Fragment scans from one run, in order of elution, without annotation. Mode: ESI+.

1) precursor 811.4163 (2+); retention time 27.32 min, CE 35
m/z        norm. int.
666.224    14
680.219    52
681.017    18
722.763    8
723.564    6
727.924    5
736.768    100
737.526    34
788.447    22
793.701    8
801.999    6
1065.456   5
1066.479   10
1164.503   8
1165.457   18
1166.472   6
1222.437   11
1223.644   4

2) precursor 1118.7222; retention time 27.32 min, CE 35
m/z        norm. int.
555.490    47
619.179    50
762.479    16
794.207    31
821.406    35
995.396    100
1035.564   13
1040.609   70
1041.251   17

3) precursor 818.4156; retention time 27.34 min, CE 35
m/z        norm. int.
472.320    8
571.372    4
642.357    6
665.766    11
666.434    3
679.975    53
687.680    7
722.535    10
727.877    5
736.325    37
736.951    24
744.318    11
764.313    4
777.786    32
778.455    17
786.592    100
801.276    20
808.451    6

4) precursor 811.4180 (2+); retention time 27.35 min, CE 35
m/z        norm. int.
666.441    21
680.021    20
680.630    46
722.895    13
728.221    6
736.794    100
737.482    38
788.375    18
789.015    7
793.648    10
794.436    4
995.415    3
1066.488   7
1164.443   9
1165.500   19
1166.445   6
1221.797   3
1222.597   9

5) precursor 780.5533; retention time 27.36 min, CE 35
m/z        norm. int.
222.171    19
309.903    24
482.260    29
500.383    24
502.483    47
503.493    40
506.326    33
548.348    29
555.262    22
597.264    18
603.164    17
652.514    39
664.384    34
694.493    15
697.374    53
703.877    39
762.598    100
763.722    12

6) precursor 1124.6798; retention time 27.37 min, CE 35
m/z        norm. int.
864.447    3
995.613    7
1038.547   4
1065.731   13
1066.609   100
1067.602   5
1096.592   4
1106.545   26

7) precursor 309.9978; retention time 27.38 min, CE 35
m/z        norm. int.
175.042    3
177.022    5
201.984    7
204.000    17
208.047    5
209.113    6
211.109    3
225.098    2
239.977    2
244.031    26
245.976    55
247.065    7
267.942    36
281.996    100

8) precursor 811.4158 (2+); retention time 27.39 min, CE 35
m/z        norm. int.
666.252    15
666.965    6
680.238    51
680.947    14
722.996    19
728.062    11
736.772    100
737.466    31
788.579    19
793.613    12
995.478    5
1065.413   3
1066.514   7
1164.652   9
1165.548   17
1166.472   5
1221.478   5
1222.549   11

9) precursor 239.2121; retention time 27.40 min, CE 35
m/z        norm. int.
97.122     9
130.858    13
133.105    35
141.158    41
145.922    15
151.187    12
167.103    22
178.205    7
185.092    6
198.211    30
203.003    39
204.164    6
211.247    17
219.123    5
221.183    100
222.275    72
224.186    41
230.017    20

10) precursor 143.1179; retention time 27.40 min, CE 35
m/z        norm. int.
71.017     3
102.002    27
107.143    5
115.083    5
120.126    2
125.031    100
126.168    4
134.118    9

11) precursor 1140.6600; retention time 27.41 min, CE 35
m/z        norm. int.
1011.481   4
1054.666   3
1081.964   19
1082.618   100
1083.555   5
1112.526   3
1122.625   53

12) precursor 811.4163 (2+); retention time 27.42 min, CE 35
m/z        norm. int.
666.258    11
666.940    4
680.219    40
680.917    15
722.989    14
728.058    4
736.950    100
738.006    4
788.507    19
793.665    11
802.092    3
995.348    3
1065.417   3
1066.517   6
1164.589   8
1165.527   13
1166.527   6
1222.446   8

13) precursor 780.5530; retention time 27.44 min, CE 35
m/z        norm. int.
243.274    18
251.077    19
413.419    21
500.156    22
502.441    17
506.236    15
518.295    28
572.488    18
600.152    14
617.507    12
697.402    90
705.448    100
707.055    74
748.206    12
752.029    12
755.876    20
762.297    79
763.105    34

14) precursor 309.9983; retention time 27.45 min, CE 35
m/z        norm. int.
114.036    2
174.946    3
177.036    5
201.998    9
204.031    17
208.075    5
209.101    4
210.151    2
211.223    3
240.066    4
244.074    26
245.105    5
246.027    57
247.096    9
267.949    39
282.011    100

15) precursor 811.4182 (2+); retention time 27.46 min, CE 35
m/z        norm. int.
666.221    13
667.048    3
680.379    58
723.027    14
728.641    4
736.787    100
737.458    31
788.485    23
793.708    9
802.122    4
1065.517   5
1066.508   6
1164.537   9
1165.486   18
1166.398   8
1221.534   3
1222.553   7
1223.566   4

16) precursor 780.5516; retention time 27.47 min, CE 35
m/z        norm. int.
491.868    22
500.277    73
502.431    70
520.416    29
533.489    19
541.471    28
564.344    27
583.229    18
659.386    18
660.474    17
681.346    47
693.778    21
697.564    61
705.292    66
718.649    20
736.799    23
743.179    21
762.043    100

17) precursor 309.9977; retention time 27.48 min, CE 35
m/z        norm. int.
114.130    2
177.019    6
180.005    2
202.004    10
203.982    16
208.173    4
209.166    5
210.186    3
211.184    3
225.038    3
240.055    3
244.068    23
245.229    4
246.058    54
247.070    7
267.990    39
281.989    100

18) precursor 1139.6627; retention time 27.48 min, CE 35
m/z        norm. int.
1010.588   4
1081.517   100
1082.672   3
1111.654   3
1121.582   38

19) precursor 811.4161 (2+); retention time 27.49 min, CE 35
m/z        norm. int.
666.271    13
666.931    4
680.261    50
680.942    15
723.039    12
736.814    100
737.463    36
788.562    25
793.408    6
794.025    7
802.044    6
995.473    4
1065.485   5
1066.492   6
1164.656   9
1165.587   19
1166.501   8
1222.546   7

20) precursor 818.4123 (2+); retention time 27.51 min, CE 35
m/z        norm. int.
472.286    8
665.724    10
680.017    42
722.529    9
736.473    59
744.215    9
777.750    31
778.455    15
786.564    100
808.313    8
994.543    7
995.441    8
1065.411   18
1164.453   42
1165.472   20
1221.520   14
1222.650   9
1358.521   8

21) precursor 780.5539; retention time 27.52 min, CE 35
m/z        norm. int.
362.202    8
393.461    10
475.348    17
500.399    11
502.372    32
520.381    8
541.286    8
549.478    10
559.375    6
617.985    12
622.298    8
637.663    18
659.469    6
680.610    15
697.540    17
705.267    100
730.299    11
762.190    46

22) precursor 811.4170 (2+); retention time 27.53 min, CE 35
m/z        norm. int.
666.540    13
680.277    50
681.030    10
723.042    19
728.099    5
736.401    21
737.046    100
737.946    4
788.453    20
793.565    10
794.502    4
801.993    4
995.401    4
1066.548   7
1164.595   7
1165.517   18
1166.475   5
1222.550   7

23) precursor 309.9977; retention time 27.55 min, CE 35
m/z        norm. int.
175.074    2
177.077    4
202.081    9
204.015    22
208.097    5
209.120    7
210.151    2
211.105    4
240.022    2
244.042    28
245.016    4
245.991    55
247.030    7
267.981    40
281.987    100

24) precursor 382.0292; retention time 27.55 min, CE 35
m/z        norm. int.
313.074    7
313.979    100

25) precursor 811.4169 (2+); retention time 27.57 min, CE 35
m/z        norm. int.
666.356    16
680.358    57
681.391    4
722.960    18
727.947    6
728.614    3
736.831    100
737.506    23
788.477    25
793.293    4
794.010    6
995.447    4
1066.509   8
1164.651   9
1165.549   15
1166.555   7
1222.522   8
1223.658   3

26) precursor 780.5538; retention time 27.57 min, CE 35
m/z        norm. int.
241.958    48
396.443    38
492.556    55
500.131    83
518.414    64
520.216    100
542.266    56
618.113    33
620.671    45
633.149    65
659.260    94
690.200    62
697.477    85
698.291    54
735.104    57
752.290    33
762.372    42
763.055    55

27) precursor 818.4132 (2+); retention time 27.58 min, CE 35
m/z        norm. int.
665.997    12
679.987    54
687.979    11
722.680    8
736.366    51
736.980    22
744.406    14
777.744    25
778.438    13
786.594    100
800.722    11
801.437    11
994.355    9
1065.531   14
1066.505   10
1164.525   38
1165.628   16
1221.512   13

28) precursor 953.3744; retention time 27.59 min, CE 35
m/z        norm. int.
590.261    3
634.070    6
666.141    5
695.278    6
721.124    14
739.172    8
756.743    7
757.347    37
771.257    3
780.262    6
789.192    11
798.209    15
830.202    20
877.366    4
885.308    4
903.307    32
921.177    100
935.197    4

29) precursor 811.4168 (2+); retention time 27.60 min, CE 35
m/z        norm. int.
666.279    11
679.869    14
680.582    43
722.858    13
723.528    4
728.097    6
736.932    100
737.938    5
788.368    13
789.105    6
793.742    8
1065.584   4
1066.501   8
1164.472   5
1165.521   17
1166.596   3
1221.534   4
1222.500   6

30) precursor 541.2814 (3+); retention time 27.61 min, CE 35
m/z        norm. int.
491.318    14
497.831    3
509.674    7
525.601    6
680.083    5
736.500    100
737.347    3

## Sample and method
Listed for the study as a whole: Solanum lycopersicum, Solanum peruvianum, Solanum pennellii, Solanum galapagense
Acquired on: LTQ-FT (Thermo Fisher Scientific)
Run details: organism: Solanum lycopersicum; cultivar: Furikoma; tissue: fruit
Data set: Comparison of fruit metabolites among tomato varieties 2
